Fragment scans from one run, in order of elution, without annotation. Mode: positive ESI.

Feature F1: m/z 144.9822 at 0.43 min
#m/e  Abundance %
62.9270  100
62.9533  17
62.9943  6
65.0022  5
75.8949  9
80.9816  7
81.9613  7
103.9571  17
103.9937  5

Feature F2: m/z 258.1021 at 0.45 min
#m/e  Abundance %
53.0460  11
78.0345  13
78.0623  7
79.9972  6
93.0586  32
95.0069  6
106.0654  95
133.0186  11
168.0405  13
186.0508  58
199.0992  6
220.0591  37
226.8493  7
258.1006  100

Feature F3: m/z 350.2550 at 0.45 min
#m/e  Abundance %
56.0534  7
87.0631  38
87.1054  4
89.0426  7
115.0569  23
115.0983  100
117.0724  8
117.9570  8
157.0293  7
171.1174  10
175.1779  4
187.0031  3
202.9453  4
205.8435  3

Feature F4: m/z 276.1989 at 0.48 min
#m/e  Abundance %
56.0462  18
58.0657  48
59.0905  8
87.0630  100
87.1097  26
106.0235  17
115.0516  34
115.0919  24
124.0668  21
127.9925  8
171.1251  20
192.1314  11
220.1293  10
230.1491  27

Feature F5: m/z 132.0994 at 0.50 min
#m/e  Abundance %
41.0394  33
43.0304  7
43.0538  58
44.0506  100
57.0561  8
69.0688  22
86.0981  10

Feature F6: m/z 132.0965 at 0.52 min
#m/e  Abundance %
41.0344  56
43.0518  28
44.0456  100
56.0484  6
69.0651  15
70.0706  3
86.0915  17
86.1189  2
90.8964  14
100.1359  2
111.1326  3
117.0483  12
119.9081  2

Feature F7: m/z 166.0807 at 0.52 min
#m/e  Abundance %
42.0297  12
77.0331  13
79.0513  10
91.0488  9
91.0786  3
93.0646  7
103.0488  94
107.0424  11
118.0564  4
119.0679  3
120.0746  100

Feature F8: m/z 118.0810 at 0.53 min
#m/e  Abundance %
41.0367  8
55.0510  100
56.0446  45
57.0582  7
58.0609  25
59.0026  3
59.0686  4
70.0609  12
70.0863  2
72.0773  24

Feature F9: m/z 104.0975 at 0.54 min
#m/e  Abundance %
42.0288  16
44.0405  45
44.0731  5
45.0255  86
45.0520  61
45.0718  16
45.9771  10
47.9716  3
58.0578  100
59.9403  4
60.0720  82
61.0055  5

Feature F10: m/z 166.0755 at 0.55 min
#m/e  Abundance %
42.0322  2
57.0376  6
77.0291  9
79.0466  15
91.0457  4
93.0596  14
102.0361  3
103.0446  46
107.0365  5
120.0688  100

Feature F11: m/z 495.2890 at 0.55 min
#m/e  Abundance %
98.0889  5
110.0591  4
112.1042  4
155.1025  6
169.1189  8
324.1512  5
350.1639  6
421.2083  5
438.2348  4
452.2519  20
466.2619  31
467.2590  6
478.2673  8
495.2863  100

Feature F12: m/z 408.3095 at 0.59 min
#m/e  Abundance %
119.0881  12
121.1020  12
133.1012  26
199.1469  18
213.1599  17
235.1705  10
248.1358  10
255.2115  13
261.1849  10
273.1744  8
299.1912  8
337.2390  8
355.2599  100
373.2682  10

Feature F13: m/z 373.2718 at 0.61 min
#m/e  Abundance %
86.0941  92
105.0672  49
107.0832  75
127.0162  100
131.0851  61
139.0748  45
170.0901  95
180.0983  63
199.1475  78
200.1142  49
209.1310  64
213.1593  43
215.1416  55
255.0576  80

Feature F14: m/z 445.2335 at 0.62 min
#m/e  Abundance %
72.0785  13
114.0849  7
115.0866  6
121.0605  10
137.0601  7
176.0669  6
179.0681  18
218.1488  13
218.1893  6
250.1396  100
250.2903  6
267.1714  60
316.0945  6
397.0787  6

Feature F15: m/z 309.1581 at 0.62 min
#m/e  Abundance %
60.0588  5
102.0916  4
107.0553  13
115.0555  3
122.0658  11
137.0558  3
144.0783  100
206.0827  5
219.0863  7
221.0955  4
263.0766  16
263.8163  3
264.1015  3
285.7448  3

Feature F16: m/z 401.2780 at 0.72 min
#m/e  Abundance %
93.0625  30
95.0909  26
152.9654  7
168.1318  7
189.0897  14
219.0552  22
262.1387  9
308.2172  10
312.1568  9
347.2678  15
348.2832  13
375.9969  16
384.1336  9
401.2760  100

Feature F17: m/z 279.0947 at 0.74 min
#m/e  Abundance %
84.0816  8
119.0836  16
121.0263  9
122.9991  14
129.0659  14
149.0189  15
150.0296  4
156.0708  8
173.0548  4
182.0817  4
201.0451  100
210.1148  4
233.0754  15
236.0744  5

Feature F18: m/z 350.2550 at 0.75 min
#m/e  Abundance %
45.0333  33
59.0353  8
86.0947  15
87.0650  19
115.0602  7
115.0940  100
115.1285  12
117.0709  5
143.0964  6
171.1205  19
265.1054  6
279.2059  11
335.1117  8
335.1461  7

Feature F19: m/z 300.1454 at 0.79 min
#m/e  Abundance %
89.0631  6
106.0660  80
108.9772  15
109.0030  5
119.0888  10
147.0315  7
154.9402  9
236.0963  12
236.1623  5
242.8047  6
252.0857  13
258.0967  10
282.1415  6
300.1436  100

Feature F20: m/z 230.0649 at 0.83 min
#m/e  Abundance %
58.0639  20
58.9945  30
66.0357  27
117.0700  12
127.0547  19
128.0614  24
143.0509  16
145.0610  46
161.0431  79
171.0283  24
189.0345  84
200.0786  11
202.0634  18
230.0677  100

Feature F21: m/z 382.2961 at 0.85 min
#m/e  Abundance %
41.0377  13
67.0577  6
69.0712  100
69.0962  15
83.0850  5
85.0259  41
85.0544  7
123.1190  21
131.0850  21
151.0731  10
151.1151  5
162.1347  13
194.0989  22
319.2794  4

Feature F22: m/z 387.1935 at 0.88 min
#m/e  Abundance %
57.0704  11
83.0468  40
97.0969  10
101.0621  6
133.0823  6
155.0738  5
175.0155  100
183.1133  8
185.1817  7
227.0506  10
231.0774  19
275.0635  34
331.1313  33
344.0002  9

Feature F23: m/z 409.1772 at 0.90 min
#m/e  Abundance %
99.0395  16
100.1117  27
104.0529  43
106.0617  53
114.0876  22
157.0917  23
190.1233  21
206.1751  12
290.1198  46
290.1512  23
292.8638  13
335.9866  11
367.0456  14
409.1749  100

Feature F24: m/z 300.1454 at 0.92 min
#m/e  Abundance %
73.0493  5
93.0555  21
106.0668  90
107.0731  4
121.0228  5
124.0800  5
133.0863  6
203.9553  4
223.0629  7
236.0933  6
256.3060  5
266.2112  4
282.1288  4
300.1421  100

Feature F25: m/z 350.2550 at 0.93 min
#m/e  Abundance %
56.0478  19
87.0624  77
87.0934  8
89.0427  26
115.0577  24
115.0934  100
124.0768  15
124.9855  10
128.0803  8
143.0868  29
151.0729  29
171.1198  48
269.0967  12
292.1478  13

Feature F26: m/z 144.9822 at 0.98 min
#m/e  Abundance %
62.9264  100
62.9941  20
63.0397  7
74.0396  7
103.9581  8
123.1106  7
141.9103  10

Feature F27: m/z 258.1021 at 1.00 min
#m/e  Abundance %
62.0602  20
106.0681  100
106.8634  11
108.0035  11
120.0771  11
122.0677  35
134.9838  14
135.0221  26
135.0459  13
151.0216  27
163.9533  33
186.0604  59
215.1599  11
245.8947  13

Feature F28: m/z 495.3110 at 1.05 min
#m/e  Abundance %
59.0631  12
250.1985  5
281.3367  7
327.2101  7
341.1535  12
350.1660  10
369.2421  11
369.3043  9
411.2514  15
419.2467  5
478.2647  29
479.0934  6
486.1599  6
495.3071  100

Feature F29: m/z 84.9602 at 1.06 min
#m/e  Abundance %
40.9682  100
43.7612  11
44.9506  8
51.2918  7

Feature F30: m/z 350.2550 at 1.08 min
#m/e  Abundance %
61.0096  19
71.0819  47
87.0571  12
89.0399  24
115.0591  28
115.0926  100
115.1366  18
117.0767  69
143.0855  31
145.0624  22
152.0635  13
171.1186  46
318.2137  14
332.1747  15

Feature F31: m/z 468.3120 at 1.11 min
#m/e  Abundance %
91.0601  13
104.1078  100
184.0718  97
260.7195  12
270.9372  6
348.9185  6
367.3638  9
380.3576  6
386.2164  6
391.2227  7
402.3439  20
450.3185  8
454.0345  6

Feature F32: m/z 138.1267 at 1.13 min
#m/e  Abundance %
42.0344  48
42.0677  9
56.0510  19
66.0818  8
81.0725  100
81.1152  11
82.0614  19
91.0617  16
94.0666  30
105.0657  44
105.8711  8
121.0394  79
121.0977  74
121.1432  8

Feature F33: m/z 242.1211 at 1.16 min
#m/e  Abundance %
79.0568  15
93.0568  13
93.0793  5
106.0650  100
123.0560  15
126.9590  3
150.0357  6
168.0535  4
178.0637  15
186.0547  3
198.0952  11
214.0901  4
214.1421  3
242.1212  32

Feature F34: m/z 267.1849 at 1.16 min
#m/e  Abundance %
43.0534  64
98.9815  21
156.0778  12
163.1224  5
166.0666  100
166.1271  15
167.0673  29
182.0797  31
182.1117  5
183.0919  40
183.1582  5
227.0981  14
229.2553  10
267.1862  7

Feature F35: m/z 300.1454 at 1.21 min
#m/e  Abundance %
45.0317  14
50.9849  6
51.0024  4
87.0581  6
106.0663  79
123.0738  9
149.0433  9
149.0744  4
168.0538  8
177.1091  11
208.0656  8
282.1399  16
283.1276  6
300.1432  100

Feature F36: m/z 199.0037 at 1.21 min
#m/e  Abundance %
62.9291  51
62.9722  3
83.0496  15
83.0691  3
84.0497  2
113.9146  2
130.9657  100
131.0456  8
169.0782  9
169.1309  4

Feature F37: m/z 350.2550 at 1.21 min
#m/e  Abundance %
87.0608  16
88.0674  12
89.0409  23
89.0800  8
115.0580  18
115.0959  100
123.0730  25
139.8317  4
158.9604  5
171.1178  17
171.9772  4
218.1514  20
229.1597  5
247.7617  5

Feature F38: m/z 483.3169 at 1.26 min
#m/e  Abundance %
40.9593  63
40.9824  17
45.0395  20
68.0507  30
80.9464  53
171.1511  100
175.9629  18
234.2008  18
271.8079  18
335.2158  36
378.2432  25
430.0288  28
439.2564  24
478.8579  37

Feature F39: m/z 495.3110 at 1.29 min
#m/e  Abundance %
45.0360  77
66.9527  24
143.1456  23
183.8122  58
185.0756  38
210.9260  24
328.0357  28
350.1669  100
413.9811  25
452.2397  50
477.2847  27
480.4019  24
482.2416  68
490.5780  27

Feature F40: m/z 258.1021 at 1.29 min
#m/e  Abundance %
57.0717  12
57.0859  9
58.0647  33
93.0644  13
106.0637  100
106.1136  7
106.1373  8
106.9079  11
154.1195  14
186.1320  8
212.1023  36
227.0046  7
240.1004  12
241.9031  12

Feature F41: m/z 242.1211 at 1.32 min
#m/e  Abundance %
93.0557  10
94.8811  3
105.0282  3
105.0506  3
106.0636  100
132.9710  10
135.0436  6
136.1067  9
150.0380  4
151.9639  5
168.0450  4
170.0824  9
178.0690  5
214.0891  3

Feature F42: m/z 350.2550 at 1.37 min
#m/e  Abundance %
45.0318  20
56.0459  15
59.0313  9
60.0810  29
73.0479  19
87.0603  100
87.1070  7
115.0561  18
115.0930  55
117.0727  31
117.1308  6
143.0894  47
171.1117  55
312.7616  6

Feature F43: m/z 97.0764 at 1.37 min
#m/e  Abundance %
43.0417  28
56.0516  100
69.9852  9
97.0726  57

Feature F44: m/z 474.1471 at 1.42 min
#m/e  Abundance %
71.0834  8
100.1066  12
140.0148  14
191.1400  8
226.9505  15
229.9015  6
326.8757  6
333.0965  5
355.2412  13
355.3141  5
377.0572  5
417.0928  24
433.0471  10
433.1200  100

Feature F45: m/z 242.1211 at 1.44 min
#m/e  Abundance %
55.0547  3
93.0580  21
106.0635  100
106.1120  4
128.0218  2
150.0344  19
150.0723  4
159.0622  3
178.0636  5
196.0692  13
214.0845  16

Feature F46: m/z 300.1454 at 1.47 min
#m/e  Abundance %
51.0223  14
57.0748  9
69.0686  10
79.0524  21
93.0682  19
106.0662  57
106.1081  5
118.9995  6
127.9437  8
165.0348  7
241.1362  15
250.0429  5
252.2677  8
300.1420  100

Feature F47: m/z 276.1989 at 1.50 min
#m/e  Abundance %
46.0550  4
56.0507  39
59.0313  28
59.0494  11
65.0072  5
85.9045  4
87.0644  100
89.0403  18
115.0650  8
115.0884  8
143.0835  11
144.0982  27
144.8893  4
171.1202  26

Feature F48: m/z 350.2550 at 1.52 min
#m/e  Abundance %
87.0621  23
115.0586  18
115.0930  100
117.0683  33
120.8402  5
143.0143  6
143.0886  22
160.8565  5
166.0236  17
171.1177  97
171.1508  21
251.2099  7
268.7488  7
281.0139  5

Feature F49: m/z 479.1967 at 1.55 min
#m/e  Abundance %
55.0513  75
57.0688  44
117.0069  33
127.0129  100
131.0832  41
159.0812  31
159.1015  27
165.0968  55
206.9809  84
209.0464  39
213.0504  25
269.1329  41
273.0329  46
462.4500  30

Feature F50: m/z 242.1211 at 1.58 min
#m/e  Abundance %
45.0542  3
74.9310  2
78.9829  4
93.9454  3
106.0641  100
106.1196  7
150.0356  7
151.1816  2
178.0630  4
214.0837  14
214.1240  2
227.0822  6
227.1191  3
242.1214  20

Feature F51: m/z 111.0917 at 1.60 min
#m/e  Abundance %
42.0324  51
42.0579  10
55.0418  49
56.0488  100
56.0749  15
83.0615  45
95.0688  29
111.0928  58

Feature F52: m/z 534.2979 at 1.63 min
#m/e  Abundance %
59.0615  11
104.1065  100
136.9463  6
167.9856  8
185.0761  16
209.8099  6
244.1855  6
261.7046  7
283.2162  9
316.7874  12
451.4899  6
453.6678  7
475.2573  10
531.5642  8

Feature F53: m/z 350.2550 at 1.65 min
#m/e  Abundance %
46.0460  22
56.9121  8
59.0336  15
81.0013  16
83.0728  9
87.0635  100
89.0413  68
103.0573  17
115.0538  75
115.0927  86
117.0722  34
117.1000  9
143.0882  41
238.0210  20

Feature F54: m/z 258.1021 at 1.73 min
#m/e  Abundance %
55.0571  42
59.0355  8
62.9489  8
77.0380  26
77.0798  9
93.0561  14
106.0666  100
117.1121  8
131.0680  12
133.0117  20
133.0314  11
148.0509  28
216.0976  37
221.1494  8

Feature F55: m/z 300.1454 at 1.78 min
#m/e  Abundance %
45.0353  12
56.0490  3
89.9093  3
93.0603  10
106.0664  91
106.1197  6
147.0308  25
161.0746  3
169.1770  3
180.0918  4
252.0847  7
270.0927  12
282.1261  23
300.1416  100

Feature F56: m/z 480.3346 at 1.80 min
#m/e  Abundance %
44.0518  41
55.0554  12
60.0829  12
81.0737  11
86.1006  27
97.0995  16
104.1077  84
124.9973  14
166.0679  16
184.0689  13
240.0999  32
308.2853  15
339.2899  67
480.3402  100

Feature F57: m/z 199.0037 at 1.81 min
#m/e  Abundance %
44.0519  12
62.9273  32
69.0295  9
88.0078  5
89.9397  9
117.9778  3
130.9661  100
131.0751  3
131.1343  2
162.0972  2
165.8927  2
169.0818  3
169.1131  2

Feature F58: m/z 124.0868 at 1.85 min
#m/e  Abundance %
42.0361  100
45.0014  36
80.0581  34
83.0618  47
83.0900  22
92.1290  19
107.0627  27
108.0098  17
109.0510  20

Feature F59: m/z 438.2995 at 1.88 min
#m/e  Abundance %
44.0506  60
44.9521  4
58.0636  3
59.0619  2
84.0805  2
133.0854  3
155.0069  7
155.0335  3
240.2678  4
266.2841  100
266.7477  2
284.2957  30
364.2572  13
420.2836  13

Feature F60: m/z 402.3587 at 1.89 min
#m/e  Abundance %
57.0709  7
69.0687  19
69.0863  8
84.0616  8
84.0863  5
143.0977  4
199.0884  7
266.3161  11
266.8643  7
283.2658  100
283.3217  11
284.2589  5
286.3350  11
396.3433  5

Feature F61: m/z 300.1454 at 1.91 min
#m/e  Abundance %
43.0562  15
55.0606  11
72.0873  26
79.0495  5
87.0638  10
89.0619  10
93.0612  14
106.0634  59
106.1193  5
236.0926  7
252.0786  6
260.2613  9
282.1313  10
300.1441  100

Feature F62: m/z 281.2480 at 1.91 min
#m/e  Abundance %
41.0393  57
42.0043  10
43.0590  41
55.0564  32
71.0872  100
77.0377  38
81.0710  53
110.0745  19
121.8344  11
123.1127  81
136.0002  10
160.0395  12
199.0069  10
247.1635  15

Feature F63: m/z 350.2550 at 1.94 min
#m/e  Abundance %
45.0338  13
50.9660  12
87.0626  100
101.0457  8
115.0544  36
115.0956  84
116.0889  22
117.0767  9
123.0522  44
143.0482  12
143.0895  7
144.1177  33
144.1555  8
171.1193  38

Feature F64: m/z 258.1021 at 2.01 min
#m/e  Abundance %
60.0574  6
86.0568  12
86.0875  5
93.0597  44
93.9017  5
106.0655  100
106.1036  10
107.0916  13
114.9870  9
186.0589  35
190.0318  6
240.0801  10
240.1292  8
242.2335  5

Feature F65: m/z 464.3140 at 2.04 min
#m/e  Abundance %
44.0511  64
56.0530  20
65.0402  6
109.0936  8
111.1116  4
142.0330  8
155.0122  10
166.0882  5
173.0186  4
292.2991  100
310.3082  51
346.0397  7
390.2702  9
446.3013  11

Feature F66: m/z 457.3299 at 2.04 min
#m/e  Abundance %
205.9178  5
267.2346  8
270.2003  5
291.7180  6
314.8583  5
335.7589  5
365.0226  5
365.3958  7
383.7595  6
385.1334  15
412.0306  6
428.9812  5
457.3248  100

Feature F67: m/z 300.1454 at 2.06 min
#m/e  Abundance %
80.0448  11
85.1032  9
87.0631  9
93.0569  24
106.0634  80
137.0122  10
165.0406  16
165.0662  7
168.0456  9
171.1755  10
171.2214  7
236.0951  8
282.1288  8
300.1455  100

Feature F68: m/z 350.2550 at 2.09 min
#m/e  Abundance %
69.0430  10
87.0620  92
87.0955  9
89.0370  40
106.0742  15
109.0988  12
115.0554  96
115.0906  100
115.1439  10
117.0732  64
143.0970  8
171.1189  60
247.1281  10
316.2347  10

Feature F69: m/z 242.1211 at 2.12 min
#m/e  Abundance %
69.9776  12
93.0548  37
106.0671  100
106.1091  10
108.0821  6
123.1119  5
160.9146  4
182.9580  7
198.0941  11
198.1535  4
212.1376  9
214.0862  14
214.1143  7
242.1200  29

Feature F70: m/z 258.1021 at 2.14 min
#m/e  Abundance %
57.0735  16
58.0644  38
58.0860  7
79.0530  10
103.9598  8
106.0635  100
106.1183  7
150.0305  12
186.0622  70
186.1144  40
199.0773  7
229.0093  7
240.9746  10
246.8257  15

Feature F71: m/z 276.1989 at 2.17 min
#m/e  Abundance %
59.0290  24
59.0427  10
63.8958  13
87.0622  100
90.9383  13
102.0181  7
115.0510  10
115.0951  61
115.1291  17
117.0808  9
121.1015  24
146.1539  7
171.1131  50
236.1247  10

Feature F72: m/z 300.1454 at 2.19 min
#m/e  Abundance %
45.0308  7
45.0471  6
79.0541  7
85.0956  5
89.0571  35
93.0515  13
93.0646  10
106.0674  100
106.1086  7
124.0737  6
175.0578  21
175.1076  7
236.1014  7
282.1298  35

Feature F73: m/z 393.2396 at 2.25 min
#m/e  Abundance %
55.0557  40
92.0544  33
119.9406  50
215.8147  100
215.8515  20
238.7676  18
276.7064  15
277.3378  21
289.0722  16
309.0384  19
334.0902  63
351.8431  15
371.0313  22
380.2690  23

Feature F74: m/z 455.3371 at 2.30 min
#m/e  Abundance %
45.0538  9
59.0609  27
79.0505  9
92.8637  3
114.0929  6
115.0372  51
115.0782  7
237.1178  4
260.8769  17
260.9340  4
299.2137  4
363.2865  3
438.3932  3
455.3346  100

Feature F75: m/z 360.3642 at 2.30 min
#m/e  Abundance %
47.8976  5
58.0669  17
91.0531  100
91.1118  5
92.0298  4
119.0856  17
124.9276  9
136.0104  4
232.0611  5
235.8918  7
252.1511  4
258.0379  5
262.9233  5
268.3089  36

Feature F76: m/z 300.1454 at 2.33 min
#m/e  Abundance %
62.0709  11
80.0498  11
93.0566  64
97.0958  5
97.9409  5
106.0689  100
108.0751  5
120.1526  10
144.9445  4
204.0425  5
236.0955  16
270.0790  22
282.1340  30
282.1718  9

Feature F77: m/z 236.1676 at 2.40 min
#m/e  Abundance %
42.0343  18
59.0584  19
69.9090  12
87.0653  38
88.0652  63
88.0948  15
96.8589  8
106.0620  16
115.0923  100
135.0462  43
167.0925  36
167.1759  9
191.1585  9
234.2904  11

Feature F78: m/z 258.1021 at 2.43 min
#m/e  Abundance %
84.0286  18
93.0548  29
106.0615  100
106.0902  13
111.0421  35
147.9690  10
168.0378  19
169.8145  19
186.0491  20
215.1048  15
215.1354  13
221.8333  10
222.0860  9
233.8495  11

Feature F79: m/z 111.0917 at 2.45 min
#m/e  Abundance %
54.0315  36
54.0457  22
56.0511  100
81.0431  89
83.0613  26
95.0625  47
96.0660  97
111.0950  58

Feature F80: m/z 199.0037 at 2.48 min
#m/e  Abundance %
41.0423  5
62.9296  18
130.9669  100
131.0425  4
135.0915  11
136.1276  5
143.0998  11
150.1707  4
153.0427  6
195.8662  5

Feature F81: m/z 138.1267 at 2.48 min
#m/e  Abundance %
63.0222  8
72.0326  7
77.0392  54
79.0549  100
81.0725  47
102.8903  7
104.0709  8
104.9249  8
106.0608  16
106.0961  14
123.1118  8

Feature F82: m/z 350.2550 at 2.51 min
#m/e  Abundance %
87.0625  100
87.1020  6
89.0365  13
89.0605  47
103.0565  6
115.0936  45
115.1333  9
143.0506  40
143.0884  19
143.1250  7
149.9166  5
171.1181  42
223.8863  9
244.8353  5

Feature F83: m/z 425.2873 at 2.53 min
#m/e  Abundance %
43.9352  21
69.0435  27
69.0820  11
106.0190  7
125.0431  6
131.0905  14
151.0738  20
151.1113  7
151.1430  7
231.1256  9
243.7632  7
296.3235  6
377.3499  7
425.2910  100

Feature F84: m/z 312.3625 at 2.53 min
#m/e  Abundance %
43.0566  15
48.9003  8
57.0717  42
60.0816  38
71.0799  27
165.0942  8
172.2002  100
187.2255  11
195.0680  9
232.2791  13
248.1773  8
289.2955  8

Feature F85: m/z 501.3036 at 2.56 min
#m/e  Abundance %
126.0028  5
131.1215  4
152.1710  5
159.1346  5
193.1723  4
203.7901  10
216.9671  5
282.2958  5
306.3658  5
325.0191  5
344.8960  5
411.2516  4
458.3323  18
501.3021  100

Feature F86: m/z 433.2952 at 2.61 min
#m/e  Abundance %
76.0704  8
89.0624  15
97.0783  12
135.0730  7
201.1601  39
235.1284  20
258.0747  9
271.9501  8
277.8451  6
277.9792  7
320.7787  9
415.3154  8
424.2837  11
433.2985  100

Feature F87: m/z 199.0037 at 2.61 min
#m/e  Abundance %
62.9273  39
62.9480  12
95.0627  5
121.0265  16
130.9645  100
131.0423  4
133.9714  4
137.8216  6
143.1453  3
181.1164  16

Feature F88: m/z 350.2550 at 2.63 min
#m/e  Abundance %
59.0309  17
59.0548  14
71.0806  5
71.8840  10
85.0699  5
87.0621  32
115.0643  16
115.0954  100
116.0854  19
117.0714  53
122.0881  16
143.0966  15
171.1193  19
202.1515  5

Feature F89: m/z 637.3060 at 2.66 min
#m/e  Abundance %
337.0210  9
393.0795  13
469.1203  7
525.1801  33
581.2430  100
581.4448  3
582.2414  3
637.3076  32

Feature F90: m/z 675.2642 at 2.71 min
#m/e  Abundance %
92.0514  7
134.0957  14
140.9269  8
324.1907  7
397.9875  11
402.4230  8
411.1335  7
455.0012  8
463.5598  7
502.5963  8
539.1269  17
577.1396  9
636.3748  17
675.2623  100

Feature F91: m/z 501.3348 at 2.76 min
#m/e  Abundance %
71.9787  7
205.1848  18
240.0326  8
260.1271  7
262.8454  7
265.1720  33
265.2271  12
345.3601  7
393.3255  7
396.1453  20
432.3257  13
440.8506  7
483.3402  17
501.3277  100

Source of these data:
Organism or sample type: Mus musculus
This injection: method: Q-TOF positive mode, MS/MS, CSH column
Study: Metabolomics Workbench ST000321 - GNPS - Effects of LGG on current drinkers gut metabolism
